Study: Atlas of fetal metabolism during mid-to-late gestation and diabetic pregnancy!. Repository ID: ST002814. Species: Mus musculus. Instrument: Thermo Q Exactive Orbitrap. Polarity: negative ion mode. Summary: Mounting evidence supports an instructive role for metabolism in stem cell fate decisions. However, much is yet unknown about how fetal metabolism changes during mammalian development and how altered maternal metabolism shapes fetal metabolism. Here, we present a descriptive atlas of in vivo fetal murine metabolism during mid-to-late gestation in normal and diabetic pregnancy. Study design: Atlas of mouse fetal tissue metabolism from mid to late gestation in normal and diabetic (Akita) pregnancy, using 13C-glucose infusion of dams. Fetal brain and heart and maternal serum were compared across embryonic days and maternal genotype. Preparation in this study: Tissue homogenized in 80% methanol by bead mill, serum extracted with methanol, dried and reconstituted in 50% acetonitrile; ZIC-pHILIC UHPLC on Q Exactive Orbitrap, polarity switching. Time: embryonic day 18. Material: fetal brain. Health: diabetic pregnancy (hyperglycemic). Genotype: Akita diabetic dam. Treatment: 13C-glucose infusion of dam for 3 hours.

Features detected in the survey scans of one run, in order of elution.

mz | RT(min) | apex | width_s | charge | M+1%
166.026 | 3.69 | 2.5e4 | 32 | - | -
383.112 | 3.69 | 2.1e4 | 16 | - | -
407.110 | 3.69 | 2.0e4 | 19 | - | -
249.999 | 3.69 | 1.8e4 | 19 | - | -
186.964 | 3.69 | 1.6e4 | 105 | - | -
378.010 | 3.69 | 1.5e4 | 19 | - | -
199.953 | 3.69 | 1.4e4 | 86 | - | -
333.042 | 3.69 | 1.3e4 | 19 | - | -
104.999 | 3.69 | 1.3e4 | 86 | - | -
190.017 | 3.74 | 1.2e5 | 41 | - | -
182.899 | 3.74 | 1.1e5 | 22 | - | -
193.081 | 3.74 | 9.7e4 | 44 | - | -
417.959 | 3.74 | 4.6e4 | 25 | - | -
184.895 | 3.74 | 3.5e4 | 16 | - | -
137.026 | 3.74 | 3.3e4 | 197 | - | -
443.956 | 3.74 | 2.8e4 | 22 | - | -
112.039 | 3.74 | 2.5e4 | 124 | - | -
301.072 | 3.74 | 2.1e4 | 16 | - | -
170.019 | 3.74 | 1.9e4 | 26 | - | -
357.096 | 3.74 | 1.6e4 | 16 | - | -
339.982 | 3.80 | 2.2e5 | 29 | 1 | 12
166.024 | 3.80 | 6.0e4 | 41 | - | -
182.982 | 3.80 | 3.7e4 | 64 | - | -
340.033 | 3.80 | 3.0e4 | 26 | - | -
250.075 | 3.80 | 2.9e4 | 42 | - | -
138.986 | 3.80 | 2.4e4 | 112 | - | -
169.061 | 3.80 | 1.6e4 | 44 | - | -
362.968 | 3.80 | 1.6e4 | 22 | - | -
259.920 | 3.80 | 1.5e4 | 89 | - | -
183.029 | 3.85 | 1.4e5 | 29 | - | -
79.955 | 3.85 | 9.0e4 | 41 | - | -
251.078 | 3.85 | 4.4e4 | 32 | - | -
147.065 | 3.85 | 3.5e4 | 54 | - | -
192.077 | 3.85 | 2.8e4 | 48 | - | -
203.031 | 3.85 | 2.3e4 | 19 | - | -
139.050 | 3.85 | 2.0e4 | 29 | - | -
164.056 | 3.90 | 6.4e4 | 38 | - | -
166.023 | 3.90 | 3.4e4 | 26 | - | -
96.983 | 3.90 | 2.7e4 | 67 | - | -
327.084 | 3.90 | 2.3e4 | 41 | - | -
371.033 | 3.90 | 2.2e4 | 38 | - | -
202.071 | 3.90 | 2.2e4 | 73 | - | -
165.988 | 3.90 | 2.2e4 | 16 | - | -
178.017 | 3.95 | 1.9e5 | 35 | - | -
182.991 | 3.95 | 1.5e5 | 67 | - | -
166.041 | 3.95 | 7.2e4 | 41 | - | -
165.959 | 3.95 | 6.8e4 | 19 | - | -
184.988 | 3.95 | 5.3e4 | 51 | - | -
164.125 | 3.95 | 4.6e4 | 22 | - | -
164.047 | 3.95 | 4.5e4 | 16 | - | -
183.042 | 3.95 | 3.9e4 | 42 | - | -
181.026 | 3.95 | 3.9e4 | 44 | - | -
338.036 | 3.95 | 3.9e4 | 32 | - | -
166.030 | 3.95 | 3.7e4 | 35 | - | -
432.068 | 3.95 | 2.9e4 | 13 | - | -
163.039 | 3.95 | 2.5e4 | 25 | - | -
161.081 | 3.95 | 2.3e4 | 54 | - | -
74.023 | 3.95 | 2.3e4 | 38 | - | -
182.983 | 3.95 | 2.0e4 | 19 | - | -
124.006 | 3.95 | 1.7e4 | 38 | - | -
89.018 | 4.01 | 1.9e5 | 35 | - | -
462.172 | 4.01 | 1.6e5 | 29 | 1 | 18
182.956 | 4.01 | 1.3e5 | 99 | - | -
111.031 | 4.01 | 9.7e4 | 25 | - | -
147.044 | 4.01 | 9.0e4 | 22 | - | -
434.140 | 4.01 | 8.4e4 | 19 | - | -
92.039 | 4.01 | 6.6e4 | 32 | - | -
327.023 | 4.01 | 5.4e4 | 19 | - | -
258.078 | 4.01 | 3.4e4 | 22 | - | -
301.140 | 4.01 | 3.3e4 | 86 | - | -
430.121 | 4.01 | 2.8e4 | 19 | - | -
150.022 | 4.01 | 2.3e4 | 35 | - | -
425.119 | 4.06 | 2.1e5 | 29 | 1 | 23
92.046 | 4.06 | 8.3e4 | 16 | - | -
201.056 | 4.06 | 8.3e4 | 19 | - | -
328.044 | 4.06 | 7.3e4 | 35 | - | -
440.096 | 4.06 | 6.4e4 | 25 | - | -
93.034 | 4.06 | 6.0e4 | 32 | - | -
281.017 | 4.06 | 4.6e4 | 35 | - | -
279.067 | 4.06 | 3.6e4 | 22 | - | -
224.082 | 4.06 | 3.5e4 | 140 | - | -
424.101 | 4.06 | 3.4e4 | 22 | - | -
110.023 | 4.06 | 3.0e4 | 64 | - | -
110.034 | 4.06 | 2.9e4 | 45 | - | -
165.991 | 4.06 | 2.6e4 | 29 | - | -
87.007 | 4.11 | 2.3e5 | 32 | 1 | 12
454.149 | 4.11 | 1.9e5 | 32 | 1 | 27
188.050 | 4.11 | 1.8e5 | 32 | - | -
333.093 | 4.11 | 1.4e5 | 29 | 1 | 19
224.021 | 4.11 | 1.1e5 | 22 | - | -
115.019 | 4.11 | 1.1e5 | 35 | - | -
296.099 | 4.11 | 1.1e5 | 38 | - | -
286.067 | 4.11 | 9.8e4 | 32 | - | -
350.108 | 4.11 | 9.8e4 | 38 | 1 | 20
437.066 | 4.11 | 9.8e4 | 29 | 1 | 22
110.987 | 4.11 | 9.5e4 | 38 | - | -
111.006 | 4.11 | 9.1e4 | 13 | - | -
111.049 | 4.11 | 8.9e4 | 35 | - | -
327.044 | 4.11 | 8.9e4 | 32 | - | -
344.088 | 4.11 | 8.8e4 | 29 | - | -
340.082 | 4.11 | 8.4e4 | 25 | - | -
192.065 | 4.11 | 7.0e4 | 32 | - | -
222.015 | 4.11 | 6.9e4 | 13 | - | -
112.016 | 4.11 | 5.7e4 | 38 | - | -
111.015 | 4.11 | 5.2e4 | 35 | - | -
133.030 | 4.11 | 4.8e4 | 42 | - | -
336.103 | 4.11 | 4.6e4 | 22 | - | -
365.045 | 4.11 | 4.1e4 | 38 | - | -
94.969 | 4.11 | 2.9e4 | 80 | - | -
167.052 | 4.11 | 2.9e4 | 108 | - | -
271.056 | 4.11 | 2.7e4 | 32 | - | -
72.992 | 4.11 | 2.1e4 | 45 | - | -
494.120 | 4.11 | 2.1e4 | 19 | - | -
164.034 | 4.11 | 1.7e4 | 32 | - | -
223.038 | 4.17 | 1.1e5 | 35 | - | -
305.036 | 4.17 | 1.0e5 | 29 | - | -
495.116 | 4.17 | 8.1e4 | 32 | - | -
509.112 | 4.17 | 7.5e4 | 22 | - | -
309.033 | 4.17 | 6.3e4 | 32 | - | -
476.130 | 4.17 | 6.0e4 | 29 | - | -
179.055 | 4.17 | 4.9e4 | 42 | - | -
96.008 | 4.17 | 3.8e4 | 319 | - | -
211.007 | 4.17 | 3.2e4 | 32 | - | -
422.086 | 4.17 | 3.0e4 | 25 | - | -
431.110 | 4.17 | 2.2e4 | 16 | - | -
118.029 | 4.17 | 2.1e4 | 22 | - | -
432.104 | 4.17 | 2.0e4 | 19 | - | -
152.034 | 4.17 | 1.9e4 | 146 | - | -
306.076 | 4.17 | 1.5e4 | 60 | - | -
481.192 | 4.22 | 9.6e4 | 35 | 1 | 31
287.989 | 4.22 | 7.0e4 | 29 | - | -
233.083 | 4.22 | 6.9e4 | 26 | - | -
291.995 | 4.22 | 5.8e4 | 32 | - | -
192.997 | 4.22 | 4.1e4 | 29 | - | -
273.985 | 4.22 | 3.9e4 | 32 | - | -
239.039 | 4.22 | 3.7e4 | 32 | - | -
242.102 | 4.22 | 3.4e4 | 165 | - | -
88.991 | 4.22 | 3.3e4 | 35 | - | -
96.983 | 4.22 | 2.6e4 | 143 | - | -
95.003 | 4.22 | 2.5e4 | 83 | - | -
246.071 | 4.22 | 2.4e4 | 29 | - | -
114.023 | 4.22 | 2.4e4 | 22 | - | -
424.016 | 4.22 | 2.4e4 | 38 | - | -
436.070 | 4.22 | 2.0e4 | 16 | - | -
289.036 | 4.22 | 1.8e4 | 16 | - | -
267.059 | 4.22 | 1.7e4 | 29 | - | -
288.985 | 4.27 | 2.3e5 | 32 | 1 | 13
92.057 | 4.27 | 2.2e5 | 26 | - | -
270.975 | 4.27 | 1.3e5 | 32 | - | -
217.034 | 4.27 | 1.2e5 | 29 | - | -
425.012 | 4.27 | 9.4e4 | 38 | - | -
111.015 | 4.27 | 5.7e4 | 35 | - | -
174.039 | 4.27 | 5.2e4 | 45 | - | -
381.005 | 4.27 | 4.3e4 | 26 | - | -
415.065 | 4.27 | 3.7e4 | 38 | - | -
366.962 | 4.27 | 2.9e4 | 29 | - | -
278.070 | 4.27 | 2.2e4 | 42 | - | -
435.088 | 4.32 | 2.1e5 | 39 | 1 | 18
413.167 | 4.32 | 1.5e5 | 32 | 1 | 21
94.049 | 4.32 | 1.0e5 | 26 | - | -
401.081 | 4.32 | 8.3e4 | 22 | - | -
188.060 | 4.32 | 4.2e4 | 23 | - | -
90.014 | 4.32 | 4.1e4 | 38 | - | -
174.076 | 4.32 | 3.9e4 | 58 | - | -
89.048 | 4.32 | 3.7e4 | 26 | - | -
323.064 | 4.32 | 3.4e4 | 19 | - | -
269.978 | 4.32 | 3.3e4 | 35 | - | -
205.089 | 4.32 | 3.0e4 | 54 | - | -
362.120 | 4.32 | 2.9e4 | 29 | - | -
88.956 | 4.32 | 2.5e4 | 25 | - | -
423.064 | 4.32 | 2.3e4 | 16 | - | -
170.081 | 4.32 | 2.1e4 | 133 | - | -
215.091 | 4.32 | 2.1e4 | 60 | - | -
387.121 | 4.32 | 1.8e4 | 26 | - | -
165.039 | 4.32 | 1.6e4 | 23 | - | -
130.930 | 4.32 | 1.4e4 | 76 | - | -
157.012 | 4.38 | 1.9e5 | 35 | - | -
92.041 | 4.38 | 1.7e5 | 26 | - | -
92.036 | 4.38 | 1.4e5 | 32 | - | -
346.118 | 4.38 | 1.0e5 | 35 | - | -
339.049 | 4.38 | 9.5e4 | 19 | - | -
461.151 | 4.38 | 8.9e4 | 23 | 1 | 39
293.051 | 4.38 | 7.3e4 | 22 | - | -
226.082 | 4.38 | 5.9e4 | 32 | - | -
448.156 | 4.38 | 4.5e4 | 22 | - | -
182.997 | 4.38 | 3.5e4 | 77 | - | -
231.098 | 4.38 | 2.7e4 | 38 | - | -
116.927 | 4.43 | 1.9e5 | 22 | - | -
130.040 | 4.43 | 1.6e5 | 13 | - | -
182.897 | 4.43 | 1.4e5 | 13 | - | -
243.967 | 4.43 | 1.4e5 | 26 | - | -
194.905 | 4.43 | 1.1e5 | 19 | - | -
130.046 | 4.43 | 9.4e4 | 16 | - | -
298.023 | 4.43 | 8.4e4 | 29 | - | -
451.145 | 4.43 | 8.3e4 | 19 | - | -
90.029 | 4.43 | 7.4e4 | 26 | - | -
130.080 | 4.43 | 5.5e4 | 16 | - | -
217.051 | 4.43 | 5.5e4 | 16 | - | -
197.004 | 4.43 | 4.6e4 | 32 | - | -
413.086 | 4.43 | 3.7e4 | 13 | - | -
145.013 | 4.43 | 3.6e4 | 54 | - | -
220.146 | 4.43 | 2.3e4 | 168 | - | -
186.113 | 4.43 | 2.2e4 | 146 | - | -
78.994 | 4.43 | 2.1e4 | 23 | - | -
134.988 | 4.43 | 2.1e4 | 19 | - | -
173.983 | 4.43 | 1.9e4 | 23 | - | -
169.016 | 4.49 | 1.5e5 | 29 | - | -
207.076 | 4.49 | 1.3e5 | 29 | - | -
99.007 | 4.49 | 4.2e4 | 61 | - | -
136.027 | 4.49 | 3.3e4 | 35 | - | -
111.050 | 4.49 | 3.1e4 | 19 | - | -
144.044 | 4.49 | 2.2e4 | 13 | - | -
310.129 | 4.49 | 2.1e4 | 57 | - | -
219.013 | 4.49 | 2.0e4 | 22 | - | -
288.107 | 4.49 | 1.9e4 | 16 | - | -
346.055 | 4.49 | 1.8e4 | 29 | - | -
322.113 | 4.54 | 1.4e5 | 32 | 1 | 15
89.000 | 4.54 | 1.0e5 | 29 | - | -
308.073 | 4.54 | 5.6e4 | 19 | - | -
342.013 | 4.54 | 3.9e4 | 23 | - | -
264.073 | 4.54 | 3.3e4 | 26 | - | -
324.074 | 4.54 | 3.2e4 | 38 | - | -
220.008 | 4.54 | 2.8e4 | 16 | - | -
339.122 | 4.54 | 2.6e4 | 32 | - | -
152.051 | 4.54 | 2.3e4 | 16 | - | -
130.094 | 4.54 | 2.2e4 | 29 | - | -
130.066 | 4.54 | 2.1e4 | 35 | - | -
197.021 | 4.54 | 2.1e4 | 26 | - | -
447.208 | 4.54 | 2.1e4 | 25 | - | -
128.050 | 4.54 | 1.9e4 | 22 | - | -
159.076 | 4.54 | 1.7e4 | 29 | - | -
220.092 | 4.59 | 1.9e5 | 32 | 1 | 20
115.002 | 4.59 | 1.1e5 | 83 | - | -
130.126 | 4.59 | 1.1e5 | 35 | - | -
399.078 | 4.59 | 6.4e4 | 19 | - | -
411.126 | 4.59 | 6.2e4 | 35 | - | -
131.044 | 4.59 | 5.6e4 | 35 | - | -
146.965 | 4.59 | 4.6e4 | 13 | - | -
267.083 | 4.59 | 3.9e4 | 16 | - | -
273.076 | 4.59 | 3.2e4 | 19 | - | -
400.081 | 4.59 | 3.0e4 | 16 | - | -
309.067 | 4.59 | 2.9e4 | 13 | - | -
286.055 | 4.59 | 2.7e4 | 19 | - | -
132.047 | 4.59 | 2.2e4 | 22 | - | -
185.092 | 4.59 | 1.7e4 | 32 | - | -
300.119 | 4.59 | 1.7e4 | 19 | - | -
278.248 | 4.59 | 1.5e4 | 70 | - | -
236.004 | 4.65 | 9.4e4 | 38 | - | -
160.096 | 4.65 | 7.5e4 | 32 | - | -
280.078 | 4.65 | 5.0e4 | 19 | - | -
182.048 | 4.65 | 3.9e4 | 29 | - | -
386.119 | 4.65 | 3.1e4 | 35 | - | -
348.090 | 4.65 | 2.3e4 | 26 | - | -
270.101 | 4.65 | 2.2e4 | 29 | - | -
184.097 | 4.65 | 2.1e4 | 25 | - | -
185.153 | 4.65 | 1.5e4 | 25 | - | -
235.953 | 4.70 | 1.7e5 | 29 | - | -
183.029 | 4.70 | 1.6e5 | 22 | - | -
130.071 | 4.70 | 9.4e4 | 22 | - | -
280.085 | 4.70 | 7.9e4 | 32 | - | -
176.055 | 4.70 | 6.9e4 | 32 | - | -
158.117 | 4.70 | 6.2e4 | 32 | - | -
148.050 | 4.70 | 5.1e4 | 13 | - | -
264.108 | 4.70 | 5.1e4 | 38 | - | -
325.966 | 4.70 | 4.3e4 | 32 | - | -
304.052 | 4.70 | 4.2e4 | 32 | - | -
95.004 | 4.70 | 3.3e4 | 76 | - | -
150.016 | 4.70 | 2.7e4 | 22 | - | -
128.073 | 4.70 | 2.2e4 | 22 | - | -
305.136 | 4.70 | 2.1e4 | 26 | - | -
118.021 | 4.70 | 1.8e4 | 47 | - | -
139.050 | 4.70 | 1.7e4 | 19 | - | -
201.112 | 4.70 | 1.6e4 | 29 | - | -
156.012 | 4.76 | 1.4e5 | 29 | - | -
302.000 | 4.76 | 9.2e4 | 32 | - | -
130.125 | 4.76 | 8.6e4 | 38 | - | -
157.015 | 4.76 | 8.3e4 | 29 | - | -
202.107 | 4.76 | 6.7e4 | 45 | - | -
336.897 | 4.76 | 4.8e4 | 163 | - | -
388.099 | 4.76 | 4.4e4 | 22 | - | -
158.018 | 4.76 | 4.1e4 | 25 | - | -
250.067 | 4.76 | 3.6e4 | 22 | - | -
189.087 | 4.76 | 3.4e4 | 26 | - | -
127.050 | 4.76 | 3.3e4 | 25 | - | -
131.083 | 4.76 | 3.1e4 | 35 | - | -
308.080 | 4.76 | 2.7e4 | 32 | - | -
390.132 | 4.76 | 2.5e4 | 29 | - | -
313.930 | 4.76 | 2.5e4 | 22 | - | -
158.081 | 4.76 | 2.5e4 | 51 | - | -
130.093 | 4.76 | 2.1e4 | 22 | - | -
246.109 | 4.76 | 1.9e4 | 22 | - | -
388.135 | 4.76 | 1.9e4 | 22 | - | -
444.197 | 4.76 | 1.8e4 | 22 | - | -
275.934 | 4.76 | 1.7e4 | 16 | - | -
236.952 | 4.76 | 1.7e4 | 19 | - | -
241.107 | 4.76 | 1.6e4 | 29 | - | -
282.084 | 4.76 | 1.4e4 | 19 | - | -
195.043 | 4.81 | 2.2e5 | 25 | 1 | 13
126.018 | 4.81 | 1.9e5 | 25 | - | -
253.049 | 4.81 | 1.4e5 | 32 | - | -
130.102 | 4.81 | 8.4e4 | 38 | - | -
198.054 | 4.81 | 5.2e4 | 22 | - | -
284.081 | 4.81 | 4.6e4 | 16 | - | -
244.031 | 4.81 | 3.6e4 | 16 | - | -
317.099 | 4.81 | 3.2e4 | 28 | - | -
343.062 | 4.81 | 3.0e4 | 35 | - | -
342.122 | 4.81 | 2.4e4 | 13 | - | -
361.037 | 4.81 | 2.3e4 | 16 | - | -
257.924 | 4.81 | 2.1e4 | 44 | - | -
253.031 | 4.81 | 1.9e4 | 19 | - | -
117.074 | 4.81 | 1.7e4 | 16 | - | -
157.060 | 4.81 | 1.4e4 | 22 | - | -
390.114 | 4.86 | 2.0e5 | 22 | 1 | 19
150.038 | 4.86 | 1.6e5 | 22 | - | -
116.034 | 4.86 | 1.6e5 | 32 | - | -
188.035 | 4.86 | 7.8e4 | 19 | - | -
210.043 | 4.86 | 7.3e4 | 28 | - | -
146.063 | 4.86 | 4.7e4 | 22 | - | -
319.076 | 4.86 | 4.1e4 | 13 | - | -
317.994 | 4.86 | 3.8e4 | 22 | - | -
100.039 | 4.86 | 3.8e4 | 25 | - | -
148.062 | 4.86 | 3.6e4 | 19 | - | -
145.998 | 4.86 | 3.5e4 | 25 | - | -
182.011 | 4.86 | 3.4e4 | 19 | - | -
147.995 | 4.86 | 3.2e4 | 22 | - | -
337.087 | 4.86 | 3.0e4 | 13 | - | -
148.090 | 4.86 | 2.9e4 | 19 | - | -
148.036 | 4.86 | 2.8e4 | 16 | - | -
168.027 | 4.86 | 2.8e4 | 19 | - | -
209.040 | 4.86 | 2.8e4 | 16 | - | -
272.018 | 4.86 | 2.5e4 | 28 | - | -
266.062 | 4.86 | 2.4e4 | 19 | - | -
330.068 | 4.86 | 2.2e4 | 16 | - | -
139.013 | 4.86 | 2.2e4 | 28 | - | -
134.972 | 4.86 | 1.7e4 | 19 | - | -
234.097 | 4.86 | 1.6e4 | 13 | - | -
230.985 | 4.86 | 1.4e4 | 35 | - | -
320.010 | 4.91 | 1.7e5 | 22 | - | -
74.023 | 4.91 | 8.7e4 | 25 | - | -
289.055 | 4.91 | 3.7e4 | 22 | - | -
148.022 | 4.91 | 3.4e4 | 19 | - | -
104.034 | 4.91 | 3.0e4 | 22 | - | -
209.023 | 4.91 | 3.0e4 | 12 | - | -
293.098 | 4.91 | 2.5e4 | 19 | - | -
478.160 | 4.91 | 2.5e4 | 25 | - | -
320.061 | 4.91 | 2.4e4 | 19 | - | -
384.151 | 4.91 | 2.4e4 | 16 | - | -
232.025 | 4.91 | 2.3e4 | 19 | - | -
268.070 | 4.91 | 2.1e4 | 16 | - | -
287.124 | 4.91 | 2.0e4 | 25 | - | -
149.054 | 4.91 | 2.0e4 | 16 | - | -
266.089 | 4.91 | 2.0e4 | 25 | - | -
199.096 | 4.91 | 1.7e4 | 50 | - | -
112.039 | 4.91 | 1.5e4 | 38 | - | -
82.028 | 4.91 | 1.5e4 | 22 | - | -
369.060 | 4.97 | 2.2e5 | 16 | 1 | 11
203.066 | 4.97 | 1.8e5 | 25 | 1 | 11
126.904 | 4.97 | 4.9e4 | 19 | - | -
265.056 | 4.97 | 3.9e4 | 22 | - | -
377.047 | 4.97 | 3.6e4 | 16 | - | -
176.001 | 4.97 | 3.4e4 | 22 | - | -
216.098 | 4.97 | 3.4e4 | 22 | - | -
134.027 | 4.97 | 1.8e4 | 22 | - | -
270.083 | 4.97 | 1.7e4 | 25 | - | -
160.948 | 4.97 | 1.7e4 | 117 | - | -
86.023 | 4.97 | 1.4e4 | 16 | - | -
298.956 | 5.02 | 2.2e5 | 16 | - | -
225.063 | 5.02 | 2.2e5 | 22 | 1 | 12
182.934 | 5.02 | 1.3e5 | 35 | - | -
414.169 | 5.02 | 1.2e5 | 22 | 1 | 20
320.160 | 5.02 | 8.6e4 | 19 | - | -
124.953 | 5.02 | 5.3e4 | 19 | - | -
124.974 | 5.02 | 4.6e4 | 16 | - | -
429.153 | 5.02 | 4.4e4 | 16 | - | -
203.004 | 5.02 | 3.6e4 | 22 | - | -
203.049 | 5.02 | 3.4e4 | 16 | - | -
407.171 | 5.02 | 3.3e4 | 12 | - | -
376.933 | 5.02 | 3.2e4 | 16 | - | -
241.038 | 5.02 | 2.7e4 | 16 | - | -
404.166 | 5.02 | 2.6e4 | 47 | - | -
300.952 | 5.02 | 2.4e4 | 12 | - | -
215.055 | 5.02 | 1.9e4 | 44 | - | -
392.125 | 5.02 | 1.8e4 | 12 | - | -
244.118 | 5.02 | 1.6e4 | 32 | - | -
168.040 | 5.02 | 1.4e4 | 12 | - | -
182.990 | 5.07 | 1.5e5 | 57 | - | -
230.102 | 5.07 | 1.1e5 | 28 | - | -
315.038 | 5.07 | 7.2e4 | 19 | - | -
99.007 | 5.07 | 5.9e4 | 35 | - | -
155.045 | 5.07 | 5.3e4 | 34 | - | -
387.116 | 5.07 | 4.9e4 | 12 | - | -
299.007 | 5.07 | 4.9e4 | 22 | - | -
336.078 | 5.07 | 4.0e4 | 16 | - | -
329.065 | 5.07 | 3.8e4 | 12 | - | -
180.032 | 5.07 | 3.0e4 | 22 | - | -
116.049 | 5.07 | 3.0e4 | 25 | - | -
125.989 | 5.07 | 2.9e4 | 19 | - | -
316.116 | 5.07 | 2.5e4 | 16 | - | -
227.091 | 5.07 | 2.2e4 | 110 | - | -
361.149 | 5.07 | 1.7e4 | 38 | - | -
